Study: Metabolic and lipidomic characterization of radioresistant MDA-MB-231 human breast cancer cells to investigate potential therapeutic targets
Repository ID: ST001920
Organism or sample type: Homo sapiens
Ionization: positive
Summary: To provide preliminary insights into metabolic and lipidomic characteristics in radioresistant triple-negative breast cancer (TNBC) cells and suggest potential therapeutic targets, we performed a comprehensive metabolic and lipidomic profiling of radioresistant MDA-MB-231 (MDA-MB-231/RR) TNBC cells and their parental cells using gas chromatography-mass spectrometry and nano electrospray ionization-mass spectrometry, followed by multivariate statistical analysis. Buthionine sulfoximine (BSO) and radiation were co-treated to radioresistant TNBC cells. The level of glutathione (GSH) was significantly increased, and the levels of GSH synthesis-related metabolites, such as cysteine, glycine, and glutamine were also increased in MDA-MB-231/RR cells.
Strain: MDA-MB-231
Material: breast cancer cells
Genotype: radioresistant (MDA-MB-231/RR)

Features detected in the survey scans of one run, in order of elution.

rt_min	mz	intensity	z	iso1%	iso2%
1.41	766.4	1.9e4	-	-	-
1.42	704.3	2.3e4	-	-	-
1.42	707.3	2.1e4	-	-	-
1.42	894.9	2.1e4	-	-	-
1.42	742.4	2.0e4	-	-	-
1.42	532.2	3.6e4	-	-	-
1.42	768.4	2.8e4	-	-	-
1.42	834.9	2.8e4	-	-	-
1.42	616.9	2.8e4	-	-	-
1.42	706.6	2.7e4	-	-	-
1.42	821.8	2.2e4	-	-	-
1.42	772.4	2.1e4	-	-	-
1.42	904.4	2.1e4	-	-	-
1.42	1055.9	2.1e4	1	74	-
1.42	1070.8	2.0e4	-	-	-
1.42	984.0	1.9e4	-	-	-
1.42	895.6	3.0e4	-	-	-
1.42	1036.4	2.8e4	-	-	-
1.42	750.4	2.4e4	-	-	-
1.42	607.0	2.3e4	-	-	-
1.42	770.7	2.2e4	-	-	-
1.42	836.5	2.1e4	1	73	-
1.42	599.3	2.0e4	-	-	-
1.42	793.4	2.0e4	-	-	-
1.42	770.5	1.9e4	-	-	-
1.42	840.1	1.9e4	-	-	-
1.42	895.5	3.5e4	-	-	-
1.42	720.0	3.3e4	-	-	-
1.42	762.6	3.0e4	-	-	-
1.42	632.5	2.7e4	-	-	-
1.42	809.0	2.4e4	-	-	-
1.42	595.6	2.4e4	-	-	-
1.42	1042.7	2.1e4	1	81	-
1.42	627.7	2.1e4	-	-	-
1.42	730.5	2.0e4	-	-	-
1.42	792.5	1.9e4	-	-	-
1.42	732.1	1.9e4	-	-	-
1.42	825.2	2.8e4	-	-	-
1.42	833.3	2.5e4	-	-	-
1.42	532.5	2.5e4	-	-	-
1.42	705.4	2.3e4	-	-	-
1.42	776.4	2.3e4	-	-	-
1.42	577.1	2.3e4	-	-	-
1.42	748.4	2.2e4	-	-	-
1.42	648.6	2.2e4	-	-	-
1.42	780.5	2.2e4	-	-	-
1.42	777.0	2.1e4	-	-	-
1.42	1032.8	2.1e4	-	-	-
1.42	835.7	2.0e4	-	-	-
1.42	1069.7	2.0e4	-	-	-
1.43	825.7	1.9e4	-	-	-
1.43	773.5	1.9e4	-	-	-
1.43	833.1	2.6e4	-	-	-
1.43	813.5	2.0e4	-	-	-
1.43	782.6	3.3e4	1	80	-
1.43	508.6	2.9e4	-	-	-
1.43	744.4	2.2e4	-	-	-
1.43	617.3	2.2e4	-	-	-
1.43	1035.5	2.2e4	-	-	-
1.43	808.4	3.2e4	1	73	-
1.43	799.4	3.0e4	-	-	-
1.43	626.0	2.7e4	-	-	-
1.43	688.5	2.6e4	-	-	-
1.43	763.6	2.4e4	-	-	-
1.43	730.5	2.3e4	1	53	-
1.43	795.4	2.3e4	-	-	-
1.43	810.1	2.2e4	-	-	-
1.43	632.8	2.2e4	-	-	-
1.43	746.4	3.5e4	-	-	-
1.43	563.1	3.0e4	-	-	-
1.43	684.2	2.8e4	-	-	-
1.43	610.2	2.7e4	-	-	-
1.43	624.2	2.7e4	-	-	-
1.43	897.0	2.2e4	-	-	-
1.43	811.5	2.2e4	-	-	-
1.43	614.3	2.1e4	-	-	-
1.43	614.0	2.1e4	-	-	-
1.43	623.0	2.0e4	-	-	-
1.43	808.1	2.0e4	-	-	-
1.43	629.9	2.0e4	-	-	-
1.44	1036.5	3.3e4	-	-	-
1.44	790.1	3.2e4	-	-	-
1.44	627.2	3.0e4	-	-	-
1.44	833.8	2.9e4	-	-	-
1.44	611.9	2.5e4	-	-	-
1.44	986.6	2.5e4	-	-	-
1.44	794.3	2.4e4	-	-	-
1.44	591.1	2.2e4	-	-	-
1.44	590.8	2.0e4	-	-	-
1.44	607.4	1.9e4	-	-	-
1.44	1072.2	1.9e4	-	-	-
1.44	759.8	3.3e4	-	-	-
1.44	796.7	2.9e4	-	-	-
1.44	790.0	2.9e4	-	-	-
1.44	640.8	2.7e4	-	-	-
1.44	631.0	2.4e4	-	-	-
1.44	644.9	2.2e4	-	-	-
1.44	584.5	2.1e4	-	-	-
1.44	639.2	2.1e4	-	-	-
1.44	676.3	1.9e4	-	-	-
